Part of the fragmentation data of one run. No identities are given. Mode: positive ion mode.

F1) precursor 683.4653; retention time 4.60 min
223.0548: 3,
271.2054: 2,
280.1231: 2,
335.1741: 2,
336.1771: 5,
337.1809: 2,
454.1237: 3,
455.1254: 3,
509.1869: 2,
510.1876: 14,
511.1900: 18,
566.2477: 7,
567.2556: 20,
621.3057: 6,
622.3105: 17,
623.3156: 100,
683.4634: 14

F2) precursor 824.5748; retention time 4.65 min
184.0726: 24,
547.4724: 4,
621.3096: 7,
638.3378: 2,
703.3026: 5,
704.3049: 33,
720.2885: 3,
720.3164: 2,
722.3103: 3,
764.3557: 12,
806.5648: 87,
824.5740: 100

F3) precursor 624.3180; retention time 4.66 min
215.1427: 1,
216.1473: 1,
223.0502: 2,
224.0546: 2,
225.0565: 1,
242.2025: 1,
272.2117: 2,
273.2134: 1,
279.1124: 1,
280.1176: 2,
281.1224: 2,
282.1236: 1,
335.1776: 1,
336.1812: 2,
337.1827: 2,
338.1818: 1,
399.0659: 1,
435.1604: 1,
436.1681: 1,
454.1225: 1,
455.1302: 3,
456.1305: 4,
510.1868: 2,
511.1874: 15,
512.1928: 18,
567.2547: 5,
568.2555: 15,
624.3195: 100

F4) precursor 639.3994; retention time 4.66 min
215.1434: 3,
216.1469: 2,
223.0516: 6,
224.0551: 5,
271.2063: 6,
272.2096: 7,
279.1149: 8,
280.1182: 7,
335.1777: 9,
336.1815: 11,
397.0613: 2,
398.0637: 3,
453.1231: 9,
454.1267: 12,
509.1849: 19,
510.1880: 29,
565.2482: 12,
566.2498: 41,
620.3314: 2,
621.3103: 7,
622.3120: 100,
623.3647: 3,
623.7527: 2,
623.9483: 4,
624.3225: 5

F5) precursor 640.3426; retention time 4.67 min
223.0524: 4,
224.0557: 3,
271.2062: 2,
272.2102: 3,
279.1157: 3,
280.1187: 4,
281.1214: 2,
335.1784: 3,
336.1815: 5,
337.1846: 4,
454.1276: 6,
455.1297: 7,
509.1859: 3,
510.1898: 17,
511.1923: 27,
566.2524: 8,
567.2551: 28,
622.3145: 7,
623.3163: 100,
640.3432: 16

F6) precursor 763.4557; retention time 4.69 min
143.1182: 5,
143.1544: 100,
643.2830: 2,
703.3019: 14,
763.4573: 37

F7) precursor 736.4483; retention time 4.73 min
100.1110: 3,
115.0878: 3,
116.1071: 19,
116.1436: 100,
184.0729: 5,
335.1832: 3,
547.4620: 4,
621.2999: 11,
621.3333: 3,
622.3209: 5,
623.3129: 8,
676.2424: 2,
676.4224: 5,
719.4987: 3

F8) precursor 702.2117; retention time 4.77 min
147.0648: 2,
149.0446: 1,
184.0723: 4,
207.0328: 3,
221.0859: 1,
223.0634: 12,
265.0231: 1,
266.9998: 9,
281.0514: 16,
297.0847: 10,
312.3257: 3,
315.0906: 3,
341.0191: 22,
355.0714: 50,
371.1013: 49,
429.0872: 40,
445.1209: 37,
503.1094: 3,
519.1404: 4,
642.2894: 1,
643.2805: 2,
644.2946: 5,
651.1401: 4,
667.1731: 12,
685.1947: 4,
702.2133: 100

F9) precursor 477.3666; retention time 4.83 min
59.0630: 37,
100.1166: 1,
193.0402: 1,
213.1659: 1,
215.1432: 4,
223.0512: 4,
239.1357: 1,
243.1757: 1,
250.1865: 1,
271.2062: 8,
279.1166: 6,
305.0313: 4,
327.2634: 1,
335.1779: 14,
351.2177: 1,
361.0935: 10,
394.2048: 2,
405.2289: 2,
405.2608: 2,
417.1600: 30,
445.3623: 3,
460.2834: 1,
477.3719: 100

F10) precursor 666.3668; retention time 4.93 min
433.1574: 3,
509.1856: 11,
565.2463: 8,
621.3077: 87,
666.3676: 100

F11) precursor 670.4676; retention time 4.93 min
88.1098: 1,
105.0711: 5,
119.0868: 3,
133.0993: 1,
135.0761: 1,
239.2305: 5,
385.2970: 7,
477.4501: 3,
505.3432: 1,
505.3632: 1,
519.3417: 5,
519.3904: 3,
610.2780: 1,
625.4033: 16,
625.4301: 8,
653.4223: 8,
653.4506: 5,
653.4769: 1,
653.5025: 3,
670.4730: 100

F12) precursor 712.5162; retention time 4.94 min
59.0652: 1,
74.1018: 2,
88.0770: 3,
88.1103: 7,
105.0714: 1,
184.0761: 5,
621.3282: 4,
695.5032: 3,
712.5173: 100

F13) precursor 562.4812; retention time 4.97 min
83.0868: 1,
88.1141: 2,
100.1124: 52,
445.3783: 2,
480.4105: 4,
502.3427: 3,
502.3823: 3,
544.3481: 2,
545.4354: 2,
545.4947: 4,
562.4874: 100

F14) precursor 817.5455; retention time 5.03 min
163.1119: 5,
179.1052: 2,
184.0724: 2,
219.1733: 17,
364.1858: 3,
444.2156: 2,
470.2282: 7,
475.2563: 3,
503.2810: 1,
503.2928: 4,
526.2875: 7,
558.2708: 1,
576.2723: 14,
582.3592: 2,
632.3341: 20,
670.3778: 3,
688.3950: 58,
697.5336: 2,
713.4914: 7,
744.4587: 23,
757.5263: 2,
759.5715: 5,
800.5217: 9,
817.5480: 100

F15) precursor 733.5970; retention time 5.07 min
184.0732: 30,
675.5429: 100,
733.5946: 15

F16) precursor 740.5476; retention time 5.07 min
88.1140: 16,
104.1072: 5,
184.0743: 26,
267.2140: 8,
359.2522: 7,
359.2642: 4,
364.2547: 11,
385.2780: 9,
497.4879: 15,
514.4543: 38,
515.4717: 3,
524.3298: 5,
557.4732: 11,
581.4835: 11,
639.4517: 15,
680.4478: 3,
680.5596: 23,
697.5237: 81,
698.5302: 100,
699.5453: 12,
722.5004: 49,
722.5264: 12

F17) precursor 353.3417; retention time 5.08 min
69.0726: 100,
88.1140: 2,
124.0388: 9,
127.0850: 12,
182.0874: 4,
210.0903: 8,
226.1539: 12,
252.1432: 21,
270.1077: 33,
285.2802: 60,
294.1780: 18,
311.1709: 18

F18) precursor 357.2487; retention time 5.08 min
82.0655: 2,
86.1032: 1,
91.0557: 3,
93.0668: 2,
100.1099: 1,
118.9213: 2,
136.9288: 4,
162.9465: 32,
184.0753: 7,
222.0153: 7,
236.2309: 6,
236.2429: 1,
246.2202: 2,
255.9665: 2,
264.2582: 5,
294.2106: 1,
338.9553: 4,
339.2243: 3,
347.1348: 2,
348.2443: 40,
357.2503: 100

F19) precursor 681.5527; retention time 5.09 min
223.0528: 1,
453.1198: 1,
468.4703: 2,
468.4895: 1,
474.4546: 2,
474.4725: 1,
492.4756: 1,
498.4875: 17,
509.1840: 3,
565.2433: 3,
621.3068: 14,
622.4760: 33,
681.5497: 100

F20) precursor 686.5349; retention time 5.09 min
184.0726: 34,
474.4713: 4,
492.4816: 4,
514.4590: 22,
638.4517: 36,
656.9865: 2,
675.5420: 100,
676.5455: 4,
686.5277: 38

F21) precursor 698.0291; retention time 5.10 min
146.9807: 4,
492.4763: 3,
493.4784: 2,
514.4603: 73,
515.4624: 15,
638.1614: 2,
638.4506: 100,
639.4528: 34,
696.3126: 3,
698.0214: 12

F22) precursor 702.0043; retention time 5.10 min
184.0721: 1,
219.1762: 1,
236.2369: 1,
360.9807: 2,
447.2712: 1,
456.2677: 6,
474.4682: 8,
492.4762: 11,
667.1727: 3,
669.3805: 1,
669.4052: 3,
671.9486: 1,
671.9717: 1,
672.4714: 2,
702.0026: 100

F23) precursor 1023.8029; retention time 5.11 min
184.0715: 12,
514.4625: 6,
518.4934: 2,
519.4921: 6,
537.5041: 2,
638.4191: 4,
638.4596: 12,
675.5447: 73,
697.5267: 52,
697.5630: 1,
698.5092: 2,
698.5494: 1,
1005.6585: 15,
1020.5113: 2,
1023.7913: 100

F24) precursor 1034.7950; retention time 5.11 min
514.4602: 5,
638.4516: 16,
697.5226: 100,
1034.7896: 55

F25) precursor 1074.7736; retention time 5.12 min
638.4521: 16,
639.4544: 5,
697.5204: 56,
698.4738: 1,
698.5284: 29,
699.5597: 1,
776.4905: 6,
777.4868: 4,
1043.7308: 2,
1043.7705: 5,
1043.8049: 4,
1074.7701: 100

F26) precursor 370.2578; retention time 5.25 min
83.0889: 1,
86.0998: 1,
91.0575: 1,
104.1065: 2,
118.9203: 5,
118.9288: 2,
136.9259: 4,
162.9469: 23,
163.9506: 1,
184.0732: 5,
222.0202: 8,
239.1348: 1,
240.0229: 1,
262.2524: 12,
266.1492: 2,
355.2599: 1,
361.2520: 27,
370.2585: 100

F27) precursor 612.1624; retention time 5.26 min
191.0014: 3,
207.0354: 19,
223.0662: 20,
265.0277: 3,
266.9977: 9,
281.0513: 100,
297.0815: 50,
299.0729: 3,
355.0694: 87,
371.0968: 12,
371.1181: 4,
373.0692: 5,
373.0892: 2,
457.0135: 2,
505.0939: 4,
595.1363: 39,
612.1644: 69

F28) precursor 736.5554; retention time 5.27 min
184.0718: 19,
540.4806: 4,
621.3612: 4,
664.4831: 4,
678.5117: 100,
736.5561: 42

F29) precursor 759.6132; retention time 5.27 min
184.0734: 27,
701.5594: 100

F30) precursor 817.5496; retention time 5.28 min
179.1085: 1,
184.0748: 2,
197.1695: 1,
217.1581: 5,
219.1745: 34,
260.1607: 2,
336.1833: 1,
336.2013: 1,
346.1818: 5,
521.2774: 2,
526.2901: 1,
564.3428: 19,
576.2758: 5,
632.3325: 10,
660.4039: 1,
688.3954: 12,
702.5703: 2,
723.5544: 2,
726.4446: 1,
744.4682: 6,
757.4564: 1,
757.4935: 2,
758.5893: 2,
759.5580: 4,
782.5080: 10,
799.5089: 1,
800.5189: 1,
817.5414: 100

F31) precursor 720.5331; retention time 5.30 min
100.1131: 2,
621.3480: 100,
720.5306: 18

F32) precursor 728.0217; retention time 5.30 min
184.0729: 5,
360.9915: 3,
368.7502: 2,
460.2716: 2,
467.7736: 1,
469.2834: 11,
500.4636: 1,
500.4796: 10,
518.4862: 7,
668.4656: 3,
689.4759: 5,
695.4202: 4,
697.5508: 2,
719.0231: 3,
728.0175: 100

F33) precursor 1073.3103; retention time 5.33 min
664.4706: 19,
702.5605: 6,
722.5414: 3,
723.5092: 15,
723.5505: 100,
724.5279: 21,
724.5897: 13,
949.4131: 11,
995.4078: 4,
1013.4213: 34

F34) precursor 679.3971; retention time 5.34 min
59.0629: 45,
184.0726: 100,
185.0751: 27,
186.0782: 10,
621.3500: 20

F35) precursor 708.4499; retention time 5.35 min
88.0774: 4,
88.1133: 58,
184.0753: 9,
494.4803: 4,
494.4978: 7,
495.4982: 4,
501.4755: 4,
519.4861: 4,
524.4922: 4,
525.5060: 16,
565.2689: 3,
567.4371: 6,
621.3480: 100,
649.4980: 38,
691.3898: 3

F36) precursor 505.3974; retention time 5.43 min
59.0639: 47,
117.0417: 1,
370.2383: 2,
392.2329: 4,
414.2242: 4,
422.2195: 2,
422.2389: 5,
463.3695: 2,
470.3654: 14,
470.3939: 2,
505.3992: 100

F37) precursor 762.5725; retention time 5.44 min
184.0721: 22,
689.5630: 4,
704.5216: 100,
762.5831: 51

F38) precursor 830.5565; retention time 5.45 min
184.0729: 19,
250.2540: 1,
394.1969: 1,
478.3305: 1,
488.4688: 1,
506.4875: 1,
550.3524: 3,
604.3976: 1,
605.4045: 9,
645.4343: 10,
674.4324: 2,
674.4656: 1,
685.4749: 1,
770.4861: 1,
772.5472: 35,
812.5670: 1,
812.6125: 2,
813.3986: 1,
830.5568: 100

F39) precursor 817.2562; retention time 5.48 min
59.0630: 10,
179.1053: 4,
179.1239: 1,
184.0760: 1,
219.1761: 11,
233.1897: 1,
234.1979: 2,
346.1854: 1,
470.2253: 3,
632.3065: 1,
632.3420: 1,
652.4620: 2,
664.4680: 1,
688.3882: 2,
709.0357: 1,
711.5579: 2,
730.5154: 2,
730.5464: 4,
744.4729: 4,
758.4842: 2,
758.5872: 2,
759.5555: 1,
759.5840: 4,
759.6138: 1,
765.0267: 4,
800.4888: 2,
800.5266: 9,
817.2587: 100

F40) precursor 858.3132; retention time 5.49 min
59.0650: 4,
83.0887: 1,
100.1128: 20,
184.0695: 2,
593.4546: 2,
798.4903: 3,
798.5413: 5,
799.5367: 3,
800.5559: 4,
800.5930: 9,
858.3083: 100

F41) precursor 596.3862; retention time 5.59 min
327.0787: 3,
383.1443: 14,
439.2006: 33,
493.6851: 5,
495.2651: 33,
551.3275: 69,
596.3839: 100

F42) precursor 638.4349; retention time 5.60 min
88.0758: 3,
88.1136: 21,
223.0528: 3,
271.2074: 4,
335.1774: 3,
453.1215: 5,
509.1838: 22,
565.2438: 17,
621.3100: 100,
638.4288: 100

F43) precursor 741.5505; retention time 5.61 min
184.0737: 3,
558.4823: 14,
569.4526: 1,
682.4745: 21,
693.4380: 2,
723.5446: 1,
724.5255: 1,
730.5338: 9,
731.5278: 1,
741.5461: 100

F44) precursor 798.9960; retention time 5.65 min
184.0737: 100,
184.0906: 18,
613.5237: 33

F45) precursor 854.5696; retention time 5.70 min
184.0730: 12,
577.5182: 29,
600.2960: 1,
671.4898: 1,
794.4946: 1,
795.4835: 1,
837.5474: 4,
854.5635: 100

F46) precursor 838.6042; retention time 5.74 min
184.0725: 12,
780.5521: 100,
838.6048: 22

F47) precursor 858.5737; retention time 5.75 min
59.0646: 1,
178.1217: 1,
184.0728: 14,
185.0729: 2,
208.0009: 1,
262.0411: 2,
544.3383: 4,
579.5276: 3,
580.5287: 2,
580.5539: 1,
581.5276: 1,
673.4371: 1,
673.4580: 2,
713.4925: 1,
756.5352: 6,
756.5604: 2,
757.5532: 16,
758.5526: 13,
759.5663: 1,
766.5654: 1,
780.5484: 2,
798.5355: 1,
799.5807: 1,
800.5460: 1,
800.5778: 9,
814.4943: 1,
840.5558: 1,
858.5797: 100

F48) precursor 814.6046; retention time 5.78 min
184.0731: 14,
756.5527: 100,
814.6049: 20

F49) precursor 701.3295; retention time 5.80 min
120.0874: 3,
184.0733: 100

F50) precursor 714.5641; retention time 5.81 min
184.0729: 36,
502.4937: 3,
520.5053: 2,
542.4894: 22,
573.4869: 31,
666.4824: 41,
703.5729: 100,
704.5787: 5,
714.5540: 53

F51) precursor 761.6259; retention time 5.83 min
184.0733: 26,
703.5726: 100

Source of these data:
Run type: pooled QC
Method: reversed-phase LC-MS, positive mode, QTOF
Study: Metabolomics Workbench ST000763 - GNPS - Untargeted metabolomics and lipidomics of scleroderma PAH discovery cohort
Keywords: Metabolomics Workbench, ST000763, MS analysis
